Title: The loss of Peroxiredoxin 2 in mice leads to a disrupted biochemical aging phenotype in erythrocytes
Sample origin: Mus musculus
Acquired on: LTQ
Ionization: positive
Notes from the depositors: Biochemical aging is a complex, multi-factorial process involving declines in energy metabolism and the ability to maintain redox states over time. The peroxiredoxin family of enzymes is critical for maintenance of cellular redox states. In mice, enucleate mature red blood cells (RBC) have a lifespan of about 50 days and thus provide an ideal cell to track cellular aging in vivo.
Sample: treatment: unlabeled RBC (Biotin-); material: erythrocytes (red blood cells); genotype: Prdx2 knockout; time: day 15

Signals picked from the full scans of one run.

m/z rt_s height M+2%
146.2 32 3.5e5 -
150.9 32 1.5e5 -
105.0 32 9.8e4 -
136.9 32 8.3e4 -
119.0 33 7.3e4 -
133.1 34 8.2e4 -
147.1 34 3.4e5 -
242.9 37 9.8e4 -
360.8 37 8.7e4 -
122.9 38 9.9e5 -
107.0 38 7.6e5 9
168.8 38 7.3e5 -
206.9 38 5.3e5 20
274.8 38 4.2e5 -
342.7 38 3.4e5 28
258.9 38 2.9e5 17
358.7 38 2.8e5 -
290.8 38 2.7e5 28
510.6 38 2.2e5 -
152.9 38 2.2e5 -
494.6 38 2.0e5 -
426.6 38 2.0e5 -
578.5 38 1.8e5 -
326.7 38 1.6e5 16
662.4 38 1.4e5 -
526.5 38 1.3e5 -
646.5 38 1.3e5 -
170.9 38 1.2e5 -
478.7 38 1.2e5 -
374.6 38 1.0e5 -
276.9 38 9.4e4 -
730.4 38 8.5e4 -
714.4 38 8.0e4 -
664.5 38 7.7e4 -
596.5 38 7.2e4 -
189.2 38 1.8e6 -
190.8 38 9.2e5 12
442.5 38 1.9e5 -
227.1 38 1.9e5 -
125.0 38 1.6e5 -
594.4 38 1.6e5 -
410.7 38 1.6e5 -
562.5 38 1.4e5 -
678.4 38 1.1e5 -
630.5 38 9.4e4 -
310.9 38 9.1e4 -
746.4 38 8.6e4 -
512.6 38 7.9e4 -
680.4 38 7.7e4 -
814.4 38 7.6e4 -
496.7 38 7.4e4 14
213.1 39 7.8e4 -
236.1 39 7.8e4 -
104.1 39 4.2e6 12
175.1 39 9.9e5 -
198.2 39 8.1e4 -
159.0 39 7.7e4 -
252.9 39 7.3e4 -
164.0 39 1.7e5 -
133.2 39 1.5e5 -
185.1 39 8.9e4 -
137.1 39 7.3e4 -
147.1 40 2.9e6 2
134.1 40 5.0e5 -
143.1 40 1.1e5 -
126.1 40 1.0e5 -
226.1 40 5.6e5 -
210.1 40 2.7e5 -
277.0 40 1.4e5 -
120.1 40 1.2e5 -
397.0 40 1.0e5 -
184.1 40 9.3e4 -
285.9 41 1.8e6 4
205.1 41 1.1e6 -
162.1 41 8.9e5 -
204.2 41 1.3e5 -
258.2 41 1.2e5 -
131.0 41 1.1e5 -
268.1 41 1.1e5 -
117.0 41 1.0e5 -
99.2 41 9.9e4 -
383.7 41 7.6e4 8
170.1 41 8.0e5 -
285.0 41 3.7e5 -
472.7 41 1.5e5 -
220.0 41 9.8e4 -
357.0 41 4.3e5 9
202.0 41 2.8e5 -
152.1 41 2.3e5 -
356.1 41 1.9e5 -
188.0 41 1.2e5 -
151.1 41 9.3e4 -
338.2 41 7.9e4 -
187.2 41 7.5e4 -
118.1 42 7.9e5 -
374.9 42 2.3e5 6
176.1 42 2.2e5 -
339.1 42 1.9e5 -
201.3 42 9.4e4 -
146.1 43 5.9e5 -
132.1 44 5.0e5 -
116.1 45 3.7e5 -
162.1 45 8.6e4 -
230.1 48 8.1e5 5
457.1 48 2.1e5 -
459.1 48 1.1e5 13
160.1 54 2.1e6 1
118.1 58 2.2e5 -
219.1 60 1.1e5 -
204.1 63 5.6e6 1
428.0 63 7.6e4 -
170.0 65 8.0e6 1
338.7 65 3.4e5 2
348.1 66 3.6e6 2
694.7 66 5.2e5 5
304.1 67 1.2e5 -
153.0 68 2.8e7 4
304.7 68 8.7e5 9
338.1 68 2.3e5 -
151.2 68 1.2e5 -
150.1 68 5.5e5 -
308.1 70 1.2e7 6
614.7 70 1.1e6 13
921.7 70 2.5e5 23
670.8 70 8.6e4 -
123.1 70 6.6e6 1
137.1 71 4.3e5 -
364.0 73 9.5e4 5
348.9 74 2.1e5 -
664.0 74 1.8e5 6
404.1 74 9.1e4 -
262.1 75 2.7e5 2
248.2 75 7.7e4 -
383.1 75 7.7e4 5
202.1 76 3.0e5 -
124.1 78 1.3e6 1
107.1 78 3.6e5 -
138.9 78 1.8e5 -
278.9 78 7.3e4 -
130.1 79 1.8e5 -
146.9 79 1.4e5 -
198.0 80 8.0e4 -
185.2 80 3.4e5 -
371.0 80 1.5e5 14
307.2 81 1.6e7 1
186.1 81 8.6e6 1
613.2 81 7.0e6 13
919.0 81 3.1e5 -
705.4 81 9.8e4 -
182.1 81 1.6e5 -
218.1 85 5.9e5 3
132.1 88 4.9e5 3
177.1 88 1.3e5 -
138.2 90 7.9e4 -
135.1 90 3.2e7 1
268.9 90 1.1e6 1
268.2 90 1.6e5 -
132.2 91 6.7e5 -
126.1 93 3.7e5 -
466.1 95 9.5e4 8
169.1 97 9.7e4 -
152.1 98 1.2e5 -
182.1 99 1.0e5 -
168.1 100 1.6e5 -
100.1 100 1.0e5 -
191.1 102 1.3e5 -
191.1 108 2.8e5 -
195.9 111 1.2e5 -
174.1 112 1.9e7 1
347.0 112 7.5e5 3
346.2 112 1.7e5 -
172.2 112 1.0e5 -
247.1 113 1.1e5 -
166.1 113 4.7e5 -
100.1 114 2.9e5 -
195.1 117 7.3e4 -
226.0 119 2.0e5 -
212.0 119 1.3e5 -
231.1 119 7.9e4 -
316.2 122 8.4e4 -
220.1 123 2.5e5 -
205.1 125 2.0e5 -
129.1 131 7.4e4 -
210.1 133 1.3e7 2
419.0 133 1.0e6 7
209.1 133 9.0e5 -
418.3 133 3.6e5 -
298.1 135 1.2e5 -
205.1 135 1.1e5 -
256.1 135 8.3e4 -
316.2 136 1.6e5 -
270.0 136 2.3e5 -
130.2 138 9.5e5 -
240.0 139 1.0e5 -
114.1 149 7.9e5 -
314.1 150 2.1e5 5
197.0 155 1.5e5 -
169.1 156 4.2e5 -
168.1 156 1.0e5 -
170.1 156 9.7e4 -
191.1 156 9.1e4 -
185.1 157 9.8e6 1
201.9 157 2.6e6 -
368.9 157 2.2e6 3
368.1 157 6.4e5 -
390.9 157 4.8e5 3
385.3 157 4.1e5 -
582.3 157 3.7e5 11
291.7 157 2.1e5 -
201.2 158 5.0e5 -
207.1 158 4.0e5 -
385.7 158 2.2e5 8
384.4 158 9.9e4 -
475.9 158 9.8e4 -
383.3 158 9.5e4 -
622.9 158 7.7e4 12
390.2 158 8.7e4 -
344.1 161 8.0e4 10
358.1 162 2.4e5 3
124.1 162 9.9e4 -
200.0 164 4.6e7 -
202.0 164 1.4e7 1
398.7 164 7.9e5 -
400.7 164 6.4e5 17
430.2 167 8.3e4 4
388.2 171 1.1e5 -
186.1 171 7.3e4 -
402.1 171 1.7e5 -
166.0 171 7.5e4 -
656.6 172 2.1e5 -
244.0 177 9.5e6 -
246.0 177 9.1e6 1
488.6 177 2.3e5 -
486.6 177 1.3e5 -
490.6 177 1.3e5 -
488.1 177 1.1e5 -
214.1 178 8.3e4 -
197.0 179 1.1e5 -
432.2 179 8.4e4 5
195.9 180 1.6e5 -
446.2 180 1.3e5 -
182.2 185 1.3e5 -
299.1 186 9.1e5 10
476.2 187 7.5e4 7
490.2 188 1.1e5 -
234.0 191 1.3e7 2
454.9 191 1.1e6 4
449.5 191 8.9e5 4
239.1 191 4.8e5 -
217.1 191 3.4e6 2
448.8 191 1.9e5 -
275.9 191 1.4e5 -
442.0 194 8.9e4 13
534.2 194 8.6e4 7
676.3 195 8.6e4 9
327.0 195 3.6e5 13
124.1 195 9.8e4 -
151.1 204 1.9e6 2
173.0 204 1.1e5 -
150.2 205 1.6e5 -
199.0 213 5.9e6 2
182.2 213 2.0e6 2
204.1 213 5.1e5 -
377.5 213 4.5e5 -
378.7 213 2.4e5 -
446.8 213 9.5e4 -
384.0 213 9.1e4 12
595.0 213 7.8e4 -
198.0 213 2.2e7 -
181.1 213 7.3e6 -
203.1 213 1.8e6 -
360.7 213 2.3e5 -
376.8 213 2.1e5 -
579.1 213 1.3e5 -
580.0 213 9.1e4 16
314.8 213 7.9e4 -
180.2 214 7.9e5 -
135.1 214 5.0e5 -
382.9 214 1.9e5 -
445.9 214 1.4e5 -
136.2 214 1.2e5 -
423.1 214 8.4e4 -
417.2 214 7.8e4 24
202.1 214 2.1e5 -
239.9 214 1.1e5 -
179.4 214 8.7e4 -
322.1 217 1.2e5 -
173.0 218 1.5e5 -
190.0 218 8.4e4 -
124.1 219 9.2e4 -
316.0 226 1.2e5 11
254.0 229 1.6e5 14
854.6 232 1.0e6 4
856.1 232 1.5e5 -
865.7 232 1.0e5 -
361.1 235 1.3e5 8
206.1 235 1.2e5 -
288.2 236 1.2e6 3
186.1 238 8.6e4 -
342.1 250 1.9e5 9
195.1 250 3.6e5 -
211.3 250 2.4e5 -
195.9 250 1.7e5 -
212.0 251 1.8e6 4
217.1 251 1.1e5 -
253.9 251 9.8e4 -
278.2 252 1.2e7 2
591.0 252 1.4e5 -
450.1 254 9.3e5 5
455.2 254 5.7e5 4
475.2 271 5.5e5 6
453.2 271 1.0e5 -
470.1 271 2.1e6 5
226.0 274 9.7e5 -
227.0 274 3.6e5 6
225.4 274 2.7e5 -
209.1 274 1.6e5 -
268.0 274 7.9e4 -
490.0 275 9.5e5 4
316.3 275 2.1e5 -
495.2 275 1.1e5 -
390.0 276 9.4e4 -
514.1 276 5.1e5 12
330.9 277 1.0e5 -
426.1 277 7.7e4 -
180.3 278 7.5e4 -
977.2 279 7.8e4 -
795.1 279 1.3e5 24
615.3 279 1.1e5 -
695.9 279 9.8e4 -
927.5 280 1.5e5 -
856.3 280 1.9e5 -
223.0 281 3.8e5 -
881.3 281 9.9e4 -
742.2 281 9.6e4 -
913.5 281 7.4e4 -
850.2 281 1.7e5 -
765.3 282 1.2e5 -
862.9 282 8.3e4 -
958.7 282 7.6e4 -
720.4 282 1.2e5 -
857.5 282 1.1e5 -
853.9 282 8.8e4 -
705.2 282 8.2e4 -
851.5 282 7.6e4 -
882.3 283 7.9e5 -
889.9 283 9.1e4 -
961.0 283 8.4e4 -
714.5 283 2.9e5 -
750.1 283 2.9e5 -
585.4 283 1.3e5 -
909.0 283 1.3e5 -
716.2 283 9.9e4 -
753.6 283 9.2e4 -
440.2 283 8.0e4 -
940.1 283 7.5e4 -
937.4 284 6.3e5 -
886.1 284 6.0e5 -
999.7 284 4.8e5 -
789.5 284 4.3e5 -
822.8 284 3.5e5 -
720.2 284 1.9e5 -
888.2 284 1.6e5 -
884.4 284 1.3e5 -
885.1 284 1.2e5 -
897.6 284 1.2e5 -
727.9 284 9.6e4 -
715.1 284 8.8e4 -
906.1 284 8.6e4 -
833.3 284 6.3e5 25
959.9 284 3.9e5 -
594.3 284 1.7e5 -
738.3 284 1.2e5 -
798.0 284 1.2e5 -
900.4 284 1.2e5 -
956.4 285 2.1e5 -
749.2 285 1.5e5 -
603.2 285 1.2e5 -
760.7 285 1.1e5 -
792.2 285 9.8e4 -
750.9 285 9.2e4 -
612.7 285 8.1e4 -
768.2 285 2.9e5 -
790.4 285 8.3e4 -
751.7 285 8.0e4 -
760.1 285 7.8e4 -
608.4 285 7.7e4 -
620.6 285 2.5e5 -
621.6 285 2.0e5 -
989.2 285 1.3e5 -
857.3 285 1.1e5 -
783.8 285 8.9e4 -
617.2 285 8.8e4 -
944.6 285 8.1e4 -
847.2 285 7.3e4 -
629.5 286 3.2e5 -
630.2 286 2.1e5 -
782.1 286 1.9e5 -
677.9 286 1.3e5 -
886.9 286 1.2e5 -
